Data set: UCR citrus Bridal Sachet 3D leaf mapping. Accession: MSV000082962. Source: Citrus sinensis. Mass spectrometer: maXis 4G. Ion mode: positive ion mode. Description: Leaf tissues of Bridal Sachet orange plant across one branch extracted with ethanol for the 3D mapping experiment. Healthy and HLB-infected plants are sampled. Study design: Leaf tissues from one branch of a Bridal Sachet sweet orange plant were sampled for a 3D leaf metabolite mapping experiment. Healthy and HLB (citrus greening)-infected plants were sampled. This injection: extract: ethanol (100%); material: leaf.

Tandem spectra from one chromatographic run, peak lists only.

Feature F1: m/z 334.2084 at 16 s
strong (>30%): 160.096 175.117
medium (5-30%): 116.072 144.103 160.021 161.102 165.041 189.129 332.231
weak (<5%): 83.061 88.077 130.094 159.097 160.003 162.110 176.121 184.959 200.996 202.024 289.068 311.008 313.011

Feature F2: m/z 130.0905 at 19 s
strong (>30%): 130.088
medium (5-30%): 84.045 84.081 86.042 112.085

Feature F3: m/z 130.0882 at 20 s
strong (>30%): 130.085
medium (5-30%): 84.046 84.081 111.008 111.043 112.088

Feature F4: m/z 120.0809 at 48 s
strong (>30%): 120.081
medium (5-30%): 105.937

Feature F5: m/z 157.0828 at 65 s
strong (>30%): 157.084
medium (5-30%): 78.996 111.002 113.962 115.970 125.003 127.885 132.021 137.027 142.978 150.968

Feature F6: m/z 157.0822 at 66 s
strong (>30%): 157.082
medium (5-30%): 106.994 112.007 116.004 139.042 146.958 149.958 151.985 154.961 154.991

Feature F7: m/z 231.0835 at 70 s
strong (>30%): 231.085
medium (5-30%): 173.078 177.009

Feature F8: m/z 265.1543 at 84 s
strong (>30%): 177.054
medium (5-30%): 89.107 98.968 105.041 106.081 145.026 149.064 177.007 219.068 244.067
weak (<5%): 210.179

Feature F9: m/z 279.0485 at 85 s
strong (>30%): 105.033
medium (5-30%): 87.054 112.091 142.063 147.032 175.119 177.055 192.091 195.210 196.960 209.063 209.141 217.117 219.110 220.092 222.105 248.991 261.122 267.049 272.113
weak (<5%): 84.051 267.000

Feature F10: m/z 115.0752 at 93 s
strong (>30%): 97.063 115.076

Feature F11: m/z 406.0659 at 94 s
strong (>30%): 145.028 177.055
medium (5-30%): 117.034 149.049 178.059 199.032 233.022 309.060
weak (<5%): 85.036 111.002 121.080 145.050 146.032 209.001 229.147 259.106 261.182 302.961 356.134 369.050 371.076 406.063

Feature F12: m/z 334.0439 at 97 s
strong (>30%): 105.034 297.058
medium (5-30%): 78.969 101.024 147.032 149.059 160.965 165.039 165.995 183.044 187.090 193.036 193.048 197.014 203.011 215.014 259.074 263.027 279.071 285.032 309.014 334.044

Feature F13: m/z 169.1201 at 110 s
strong (>30%): 169.116
medium (5-30%): 111.118 145.987 148.958

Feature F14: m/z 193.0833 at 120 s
strong (>30%): 177.057 193.082
medium (5-30%): 99.004 105.031 121.055 141.953 162.997 171.066 173.105 176.055 177.033 179.096 179.994 180.058 187.106 191.021
weak (<5%): 148.013

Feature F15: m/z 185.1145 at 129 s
strong (>30%): 185.116
medium (5-30%): 79.052 81.071 120.945 123.078 127.052 128.952 133.966 139.039 140.994 141.125 143.010 145.054 150.129 152.949 158.994 159.961 160.964 162.010 173.060 177.071 181.045

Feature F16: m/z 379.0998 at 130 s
strong (>30%): 379.104
medium (5-30%): 147.115 191.035 254.024 272.067 286.947 287.051 293.101 296.957 310.068 328.081 328.886 335.105
weak (<5%): 300.886 336.113 337.121

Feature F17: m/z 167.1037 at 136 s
strong (>30%): 167.103
medium (5-30%): 84.957 93.065 156.931 156.967

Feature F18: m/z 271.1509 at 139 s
strong (>30%): 271.151
medium (5-30%): 103.037 133.096 182.036 227.104 252.091
weak (<5%): 148.982 182.924 211.075 247.084

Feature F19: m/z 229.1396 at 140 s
strong (>30%): 229.141
medium (5-30%): 147.033 186.959
weak (<5%): 219.091

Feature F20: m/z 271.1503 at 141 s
strong (>30%): 271.151
weak (<5%): 117.093 147.043 153.067 181.048 200.054 208.043 211.050 213.015 223.046 228.046 229.926 233.068 247.082 253.126 254.236 257.072 258.011 260.080 260.984 269.049 269.128

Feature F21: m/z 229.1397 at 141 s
strong (>30%): 229.139
medium (5-30%): 122.023 133.051 134.019 149.067 163.939 180.013 186.954 207.047

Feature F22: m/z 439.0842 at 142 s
strong (>30%): 87.009 129.053 201.057 215.025 257.030 269.110 275.018 287.061 288.047 329.125 352.069 353.071 364.035 379.037 387.192 395.085 408.047 409.128

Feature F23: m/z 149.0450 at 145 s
strong (>30%): 133.008 149.043

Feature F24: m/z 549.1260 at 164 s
strong (>30%): 313.069 343.081 344.083 549.130
medium (5-30%): 151.035 207.061 217.056 272.067 301.071 314.073 315.076 325.066 326.282 327.086 328.053 341.062 355.074 367.086 373.096 409.078 469.109 506.150

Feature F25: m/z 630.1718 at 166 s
strong (>30%): 303.084 476.118 630.174
medium (5-30%): 85.030 129.055 147.065 153.016 177.055 304.092 305.091 331.097 341.036 359.040 377.056 378.052 395.069 431.133 449.152 465.141 477.118 503.081 611.195

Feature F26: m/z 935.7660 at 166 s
strong (>30%): 303.086 630.180 667.156
medium (5-30%): 153.018 177.053 301.080 304.089 331.062 359.044 377.050 395.065 413.127 431.130 449.135 466.134 476.109 630.670 631.177 649.137 668.156 685.167 686.164

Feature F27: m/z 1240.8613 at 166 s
strong (>30%): 303.087 633.178
medium (5-30%): 304.090 331.100 449.145 465.141 476.116 503.090 611.198 612.205 630.170 634.186 635.183 667.158
weak (<5%): 129.055 147.065 177.057 377.054 613.202 630.672 935.753

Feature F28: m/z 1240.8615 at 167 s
strong (>30%): 303.086 633.179 634.183
medium (5-30%): 304.087 395.062 449.143 450.152 465.134 503.087 611.197 612.204 667.157
weak (<5%): 147.064 153.020 325.074 359.043 377.057 413.128 431.133 476.106 487.124 935.263

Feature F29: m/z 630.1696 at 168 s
strong (>30%): 301.071 303.085 304.090 375.038 476.112 630.169
medium (5-30%): 147.072 177.053 236.002 286.042 331.095 333.065 341.028 359.054 377.051 395.061 449.135 450.130 465.141 478.116 484.112 610.168

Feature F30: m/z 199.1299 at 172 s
strong (>30%): 199.130
weak (<5%): 99.081 116.060 125.001 131.976 141.043 146.019 146.035 158.947 166.058 169.068 174.973 174.994 176.975 177.953 182.951 183.138 185.977 186.971 187.050 188.953 191.043

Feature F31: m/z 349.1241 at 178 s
strong (>30%): 349.126
medium (5-30%): 108.081 127.008 174.989 180.016 226.959 229.078 245.114 245.147 247.122 263.130 272.798 273.260 285.929 297.114 331.052
weak (<5%): 275.314

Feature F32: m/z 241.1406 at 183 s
strong (>30%): 241.139
medium (5-30%): 174.023 183.103 196.996 224.212

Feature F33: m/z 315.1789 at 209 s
strong (>30%): 315.175
medium (5-30%): 105.032 145.033 147.081 149.061 167.063 177.060 231.938 232.036 243.088 246.965 266.871 296.775
weak (<5%): 150.063 250.935 255.090

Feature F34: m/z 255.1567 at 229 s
strong (>30%): 255.157
medium (5-30%): 177.047
weak (<5%): 97.074 123.038 135.002 158.999 192.901 192.992 203.106 205.082 209.122 213.951 220.928 227.081 232.991 243.906 244.904

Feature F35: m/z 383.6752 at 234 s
strong (>30%): 383.675
medium (5-30%): 126.100 130.062 149.129 156.033 160.071 161.068 193.127 220.108 225.086 271.036 271.066 283.090 283.853 332.148 354.673 360.674 368.317 369.675 371.164 374.663 375.170

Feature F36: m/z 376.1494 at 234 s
strong (>30%): 130.065 376.148
medium (5-30%): 131.067 170.063 171.063 184.034 184.065 237.086 250.145 264.105 266.080 269.112 288.074 294.918 295.099 318.177 327.088 356.659 358.680 362.154 370.193 374.164

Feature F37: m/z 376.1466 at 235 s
strong (>30%): 130.063 376.146
medium (5-30%): 142.066 170.057 216.030 217.080 230.047 287.112 312.119 335.103 362.149 367.112
weak (<5%): 164.023 190.048 207.083 213.255 249.095 266.082 299.078 315.070 323.109 330.686

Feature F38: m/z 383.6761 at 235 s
strong (>30%): 383.676
medium (5-30%): 130.065 174.078 204.976 206.099 229.101 259.141 279.140 293.051 293.113 294.047 306.152 330.653 331.094 331.114 333.065 341.168 341.665 368.671 369.670 374.677 381.209

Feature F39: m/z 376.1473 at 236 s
strong (>30%): 130.066 376.147
medium (5-30%): 131.067 223.974 298.119 312.117
weak (<5%): 165.047 213.046 224.083 228.078 240.078 247.099 261.058 283.022 290.223 301.106 313.114 331.140 340.101 363.663 366.147 374.149

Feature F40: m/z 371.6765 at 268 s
strong (>30%): 371.681
medium (5-30%): 163.038 177.058 237.038 250.127 284.931 285.133 285.189 291.107 300.950 303.137 307.157 313.999 329.158 329.654 331.183 336.177 339.679 343.072 346.144 350.144 358.183

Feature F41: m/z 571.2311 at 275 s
strong (>30%): 159.118 571.236
medium (5-30%): 106.040 117.072 147.054 156.098 157.110 177.130 178.132 190.134 201.124 202.042 205.100 207.063 305.220 323.167 324.173 402.022 411.102 422.992 452.187 495.990

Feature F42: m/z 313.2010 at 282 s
strong (>30%): 313.197
medium (5-30%): 149.055 159.013 170.909 199.119 241.901 241.999 247.083 266.952 291.058 291.899 302.972 307.003 307.192 310.039 311.194

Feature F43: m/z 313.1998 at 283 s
strong (>30%): 313.198
medium (5-30%): 147.041 149.050 160.986 168.980 177.025 198.015 216.942 232.928 241.018 251.961 265.254 280.123 284.006 290.073 293.214 301.065 310.022 311.182
weak (<5%): 269.102 290.979

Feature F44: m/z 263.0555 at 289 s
strong (>30%): 263.058
medium (5-30%): 109.101 144.000 202.111 205.043 213.981 217.962 219.978 223.066 229.033 232.104 232.907 237.045 257.088
weak (<5%): 231.903

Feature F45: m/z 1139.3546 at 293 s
strong (>30%): 395.111
medium (5-30%): 365.065 380.086 396.114 767.233 768.235
weak (<5%): 366.067 379.081 413.112 769.239

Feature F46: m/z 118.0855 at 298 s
strong (>30%): 118.086
medium (5-30%): 89.968

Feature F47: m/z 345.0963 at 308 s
strong (>30%): 330.078 345.092
medium (5-30%): 164.079 235.900 245.074 258.050 259.095 279.897 284.069 285.079 287.061 296.097 312.052 315.042 318.973 341.026 341.824
weak (<5%): 260.962 301.029

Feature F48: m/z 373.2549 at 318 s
strong (>30%): 345.057 373.256
medium (5-30%): 89.039 149.075 151.035 197.006 289.094 301.995 312.020 314.078 317.055 327.041 329.051 330.038 330.970 342.030 342.076 346.060 357.215 358.109 360.092 368.881

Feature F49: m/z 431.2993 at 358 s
strong (>30%): 431.297
medium (5-30%): 99.045 118.918 179.104 239.033 345.215 353.101 378.913 389.111 429.282 429.317
weak (<5%): 118.973 284.947 315.992 396.950 429.219

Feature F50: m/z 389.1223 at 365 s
strong (>30%): 359.075 389.126
medium (5-30%): 169.012 215.022 225.081 270.933 273.032 287.027 296.029 298.049 316.042 327.093 329.074 332.087 343.044 344.062 356.095 358.066 360.082 373.091 374.097 387.179

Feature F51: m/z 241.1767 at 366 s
strong (>30%): 81.031 139.073
medium (5-30%): 82.035 110.069 115.075 130.949 140.030 142.057 155.048 161.010 166.969 167.101 173.978 175.038 183.134 184.137 194.985 212.991 214.927 215.019 225.047 241.178

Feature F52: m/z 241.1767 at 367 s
strong (>30%): 81.032 139.072 142.060 153.089 183.134 241.177
medium (5-30%): 82.035 132.945 139.095 140.079 184.136 194.103 194.948 198.001 200.988 206.069 212.141 212.899 218.017 218.984 231.985 233.076

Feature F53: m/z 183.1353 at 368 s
strong (>30%): 159.970 183.134
medium (5-30%): 84.962 90.950 97.989 101.950 113.963 117.956 120.958 138.048 139.081 141.961 142.959 144.026 148.979 160.970 160.996 161.102 162.012 165.037 174.004 178.981

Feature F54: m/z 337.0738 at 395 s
strong (>30%): 337.074
medium (5-30%): 164.045 207.019 208.089 214.893 224.948 227.998 249.104 253.028 270.987 284.030 291.039 295.939 319.232 335.041 335.146 335.180 335.241
weak (<5%): 277.967

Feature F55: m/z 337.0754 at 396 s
strong (>30%): 337.073
medium (5-30%): 154.115 169.055 205.062 224.061 227.038 249.990 299.065 310.876

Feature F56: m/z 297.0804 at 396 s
strong (>30%): 195.931 197.010 207.058 225.038 227.045 249.991 255.024 265.018 266.994 268.013 268.182 281.050 283.033 284.027
medium (5-30%): 181.979 209.008 226.046 230.927 262.949 262.994 266.020 282.055

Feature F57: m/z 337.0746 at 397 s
strong (>30%): 337.075
medium (5-30%): 225.035 227.054 276.974 320.848
weak (<5%): 250.842 259.030 311.888 319.230

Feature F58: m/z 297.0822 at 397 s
strong (>30%): 225.035 267.008 267.997 281.052 282.050 283.023 285.031 297.079
medium (5-30%): 121.097 152.022 165.130 176.935 191.001 212.208 227.038 227.867 229.004 250.981 268.996 282.983 284.037 284.995

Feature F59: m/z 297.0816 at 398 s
strong (>30%): 141.126 173.957 191.006 197.066 209.005 225.044 227.017 229.015 233.905 255.009 265.018 274.055 283.030 284.031
medium (5-30%): 266.995 268.996

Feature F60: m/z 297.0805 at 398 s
strong (>30%): 132.988 281.049 283.038 283.720
medium (5-30%): 114.974 138.013 191.001 196.977 205.016 208.971 209.007 221.016 225.039 226.952 229.128 254.202 263.006 273.988 278.215 285.029 291.848 297.079
